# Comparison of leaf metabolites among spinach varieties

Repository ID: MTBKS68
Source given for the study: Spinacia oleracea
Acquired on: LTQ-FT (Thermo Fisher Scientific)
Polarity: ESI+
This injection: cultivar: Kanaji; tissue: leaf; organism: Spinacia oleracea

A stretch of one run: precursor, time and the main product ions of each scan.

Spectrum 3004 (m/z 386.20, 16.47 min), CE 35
Faint:
133.22	163.06	202.41	205.69	224.31	256.56	257.46	283.83	320.40	340.05	345.28	348.09	371.20	376.73	377.38
Moderate:
115.18	206.77	236.83	258.74	294.41	367.78	368.67
Intense:
295.13

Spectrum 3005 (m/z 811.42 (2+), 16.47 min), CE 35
Faint:
722.75	723.41	728.12	788.86	793.58	1066.52	1164.40	1166.49	1221.69	1222.57
Moderate:
666.23	681.07	788.24	1165.48
Intense:
680.20	736.91

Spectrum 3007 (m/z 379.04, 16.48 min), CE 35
Moderate:
309.98
Intense:
311.04

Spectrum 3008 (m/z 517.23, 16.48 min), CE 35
Faint:
271.10	299.67	332.71	365.91	386.31	400.44	425.64	434.83	436.09	468.94	472.97
Moderate:
187.45	241.15	249.32	354.68	355.35	382.57	413.67	423.15	426.84	442.15	459.31	463.26	481.40	499.07
Intense:
223.20	385.15	508.03

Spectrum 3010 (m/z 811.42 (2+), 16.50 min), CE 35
Faint:
665.74	723.51	728.00	793.55	794.49	801.95	994.66	995.47	1065.42	1066.38	1067.52	1164.49	1166.59	1221.75	1222.59
Moderate:
666.53	680.93	722.76	737.49	788.45	1165.45
Intense:
680.25	736.77

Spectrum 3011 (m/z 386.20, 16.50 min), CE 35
Faint:
115.15	133.02	145.17	162.91	206.09	236.37	240.46	320.24	332.19	340.46	350.06	356.55	360.29	377.05	378.82
Moderate:
206.93	223.11	224.15	237.05	258.37	259.13	294.36	368.16	368.92	374.35
Intense:
295.04

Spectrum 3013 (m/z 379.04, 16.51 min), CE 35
Moderate:
310.00
Intense:
311.03

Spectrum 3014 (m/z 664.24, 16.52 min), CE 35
Moderate:
193.10	211.14	228.73	230.47	339.10	391.35	434.10	453.70	458.98	479.22	503.13	549.96	563.58	584.46	588.27	608.27	619.39	621.61	629.05	634.53	636.86	648.84
Intense:
291.19	309.04	551.31	566.11	643.13	655.02

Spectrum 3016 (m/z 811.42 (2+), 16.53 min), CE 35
Faint:
308.16	665.77	723.44	728.14	793.24	793.98	802.01	994.42	1065.50	1066.47	1067.49	1166.56	1221.78	1222.58	1223.55
Moderate:
666.54	680.93	722.72	788.45	1164.65	1165.52
Intense:
680.18	736.69	737.41

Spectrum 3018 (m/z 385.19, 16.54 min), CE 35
Faint:
119.24	137.27	145.17	165.17	183.15	187.25	241.20	331.23	376.02
Moderate:
205.20	289.19	349.17	367.17
Intense:
223.15

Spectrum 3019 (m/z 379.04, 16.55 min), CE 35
Moderate:
309.96
Intense:
310.96

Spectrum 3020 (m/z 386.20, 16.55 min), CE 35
Faint:
119.26	137.35	183.06	200.32	205.20	207.16	242.20	303.74	307.96	320.22	329.32	347.68	375.00
Moderate:
114.98	145.14	206.24	223.09	236.87	259.01	290.31	332.22	368.97	374.24	377.40
Intense:
224.23	294.86	350.03	368.20

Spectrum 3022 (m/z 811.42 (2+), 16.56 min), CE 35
Faint:
681.48	722.71	723.36	727.72	728.45	737.97	793.51	1065.53	1066.55	1164.47	1166.59	1222.57	1223.63
Moderate:
666.31	736.30	788.48	1165.50
Intense:
680.38	736.97

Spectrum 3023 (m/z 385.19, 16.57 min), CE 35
Faint:
137.22	165.22	265.16	307.18	331.10
Moderate:
145.23	183.20	205.23	289.07	349.08	367.18
Intense:
223.21

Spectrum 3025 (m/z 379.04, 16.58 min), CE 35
Moderate:
310.02
Intense:
311.01

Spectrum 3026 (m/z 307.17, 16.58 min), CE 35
Faint:
289.13
Moderate:
262.15
Intense:
215.18	243.18

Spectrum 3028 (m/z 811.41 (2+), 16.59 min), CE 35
Faint:
666.84	723.42	728.09	789.58	793.21	793.94	1065.62	1066.53	1164.56	1166.54	1222.70
Moderate:
666.18	680.97	722.74	737.47	788.52	1165.57
Intense:
680.23	736.73

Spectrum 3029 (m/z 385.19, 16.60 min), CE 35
Faint:
137.30	145.16	165.23	183.24	241.20	307.12	331.06
Moderate:
205.27	289.24	349.07	367.12
Intense:
223.21

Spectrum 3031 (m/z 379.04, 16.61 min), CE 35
Moderate:
309.93
Intense:
310.92

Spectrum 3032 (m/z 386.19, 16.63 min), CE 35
Faint:
119.24	146.24	184.14	205.19	230.20	234.96	265.75	272.25	287.27	295.08	296.33	330.57	335.79	340.32	357.16	363.85	367.28	369.06	371.81	377.24
Moderate:
206.26	223.25	290.25	302.18	332.12
Intense:
224.24	350.12	368.25

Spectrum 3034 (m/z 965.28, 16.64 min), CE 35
Faint:
903.16
Moderate:
479.15	511.77
Intense:
879.47	939.93

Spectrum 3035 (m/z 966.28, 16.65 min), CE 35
Faint:
740.82	768.41	786.04	856.12
Moderate:
347.32	395.04	410.26	592.30	771.35	922.17	929.72	936.43	944.69	946.67	949.23	951.10
Intense:
910.65	914.00	915.12	923.97	948.07	950.08	953.56

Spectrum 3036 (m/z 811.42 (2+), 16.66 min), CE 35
Faint:
667.00	723.53	728.19	789.45	793.58	994.45	1065.52	1066.50	1166.62	1221.57	1222.51	1223.57
Moderate:
666.23	680.92	722.81	737.54	788.44	1164.53	1165.61
Intense:
680.18	736.78

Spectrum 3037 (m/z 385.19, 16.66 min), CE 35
Faint:
119.19	137.25	145.16	183.25	241.12	247.11	265.09	307.01	331.17	370.07	371.06	375.69
Moderate:
205.07	289.23	348.99	367.10
Intense:
223.21

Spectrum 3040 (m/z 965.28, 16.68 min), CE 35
Moderate:
619.72	779.34
Intense:
347.63	773.91	802.67

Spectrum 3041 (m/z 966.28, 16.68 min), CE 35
Faint:
331.73	405.25	460.31	775.18	834.30	891.72	919.84	921.63	942.56	948.35	956.74
Moderate:
939.39	946.63	949.75
Intense:
953.43

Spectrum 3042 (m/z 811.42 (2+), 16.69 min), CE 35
Faint:
666.88	728.01	737.94	793.64	1065.43	1066.47	1164.66	1166.54	1221.80	1222.52
Moderate:
666.16	723.03	788.24	788.98	1165.57
Intense:
680.39	736.96

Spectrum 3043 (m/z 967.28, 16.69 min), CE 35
Faint:
495.23	538.04	707.18	744.22	914.93
Moderate:
283.31	503.44	828.36	894.86	945.57
Intense:
903.80	905.20	918.06	922.51	940.76	946.41	948.46	949.83	950.96	954.23

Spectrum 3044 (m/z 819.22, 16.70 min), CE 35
Faint:
317.39	318.19	472.35	571.13	657.57	681.12	699.08	727.67	735.63	802.02	808.37
Moderate:
494.92	656.74	666.05	679.72	680.35	688.03	722.44	744.60	777.65	778.39	778.99	801.10	809.28
Intense:
333.07	736.36	737.07	786.74

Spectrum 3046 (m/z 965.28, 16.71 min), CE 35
Moderate:
542.12
Intense:
612.14	682.32	754.77

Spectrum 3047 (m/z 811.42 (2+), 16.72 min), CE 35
Faint:
665.71	679.76	681.52	727.85	728.56	794.53	802.20	994.35	995.35	1065.35	1066.44	1164.53	1166.51	1223.59
Moderate:
666.50	722.94	737.53	788.44	793.61	1165.50	1222.56
Intense:
680.36	736.78

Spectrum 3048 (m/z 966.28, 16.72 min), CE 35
Faint:
290.15	393.18	509.89	655.84	862.88	905.40
Moderate:
869.50	918.04	920.99	931.63	950.09
Intense:
944.52	953.60

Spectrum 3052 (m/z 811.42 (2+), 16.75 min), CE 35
Faint:
665.84	723.48	727.69	728.55	787.95	793.14	793.79	994.37	995.40	1065.46	1066.44	1166.56	1221.54	1222.51
Moderate:
666.71	680.94	722.69	737.38	788.58	1164.49	1165.47
Intense:
680.16	736.64

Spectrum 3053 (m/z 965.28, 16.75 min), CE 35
Moderate:
628.18	803.14	847.87
Intense:
653.58	939.31	946.61

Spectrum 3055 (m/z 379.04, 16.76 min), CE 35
Intense:
310.14	311.01

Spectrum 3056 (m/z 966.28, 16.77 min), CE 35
Faint:
641.85	741.51	765.64	799.08	936.03
Moderate:
894.38	913.17	920.64	944.48	946.82
Intense:
941.19	949.94	953.62

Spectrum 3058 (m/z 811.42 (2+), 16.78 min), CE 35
Faint:
727.82	737.88	789.03	793.63	1065.45	1066.49	1164.47	1166.49	1221.50	1222.56
Moderate:
666.22	723.03	788.38	1165.59
Intense:
680.36	736.90

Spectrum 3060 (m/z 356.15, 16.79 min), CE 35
Faint:
127.12	213.09	285.04	315.59	319.68	333.80	337.82
Moderate:
248.99	302.07
Intense:
231.03	302.84	320.72	338.79

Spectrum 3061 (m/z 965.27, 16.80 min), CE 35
Moderate:
310.17	803.16
Intense:
664.92

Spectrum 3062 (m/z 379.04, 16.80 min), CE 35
Moderate:
309.99
Intense:
310.97

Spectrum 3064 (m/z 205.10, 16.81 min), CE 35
Intense:
188.12

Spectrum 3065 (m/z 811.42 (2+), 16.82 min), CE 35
Faint:
723.52	728.14	737.87	788.99	793.54	1065.55	1066.48	1164.66	1166.61	1221.72	1222.57
Moderate:
666.12	680.24	681.01	722.74	788.29	1165.55
Intense:
736.89

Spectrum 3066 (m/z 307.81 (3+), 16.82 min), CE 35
Faint:
298.61	397.92	425.67	426.32
Intense:
411.83

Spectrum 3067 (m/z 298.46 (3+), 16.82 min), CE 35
Faint:
273.34	347.35
Moderate:
282.64	289.25	425.83
Intense:
411.83

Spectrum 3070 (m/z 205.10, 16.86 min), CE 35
Intense:
188.12

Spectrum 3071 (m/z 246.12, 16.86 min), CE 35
Faint:
84.96	121.19	126.35	134.22	145.31	147.05	150.07	151.30	157.22	174.26	180.23	201.30	205.12	210.26	211.07	217.24	225.77
Moderate:
171.09	176.69	182.06	189.83	200.14	203.98	218.19	229.09	236.63	237.44
Intense:
228.03

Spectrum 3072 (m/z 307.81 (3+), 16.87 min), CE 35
Faint:
298.64	397.84
Moderate:
425.83
Intense:
411.82

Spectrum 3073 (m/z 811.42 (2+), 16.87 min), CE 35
Faint:
308.31	666.92	681.39	723.42	727.99	793.48	995.50	1065.33	1166.61	1221.67	1222.48
Moderate:
666.17	722.74	737.55	788.49	1066.34	1164.45	1165.50
Intense:
680.32	736.83

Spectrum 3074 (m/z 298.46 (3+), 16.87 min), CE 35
Faint:
273.27	347.32	397.96
Moderate:
282.71	289.29	425.85
Intense:
411.80

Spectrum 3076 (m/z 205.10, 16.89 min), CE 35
Intense:
188.13

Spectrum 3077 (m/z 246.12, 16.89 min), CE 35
Faint:
104.19	110.14	125.42	143.00	153.22	172.27	177.35	180.26	186.76	202.33	205.03	208.15	210.16	215.54	224.90	227.15	229.14	237.96	240.18
Moderate:
133.07	170.42	171.28	209.09	218.19	237.31
Intense:
200.02	204.09	228.19
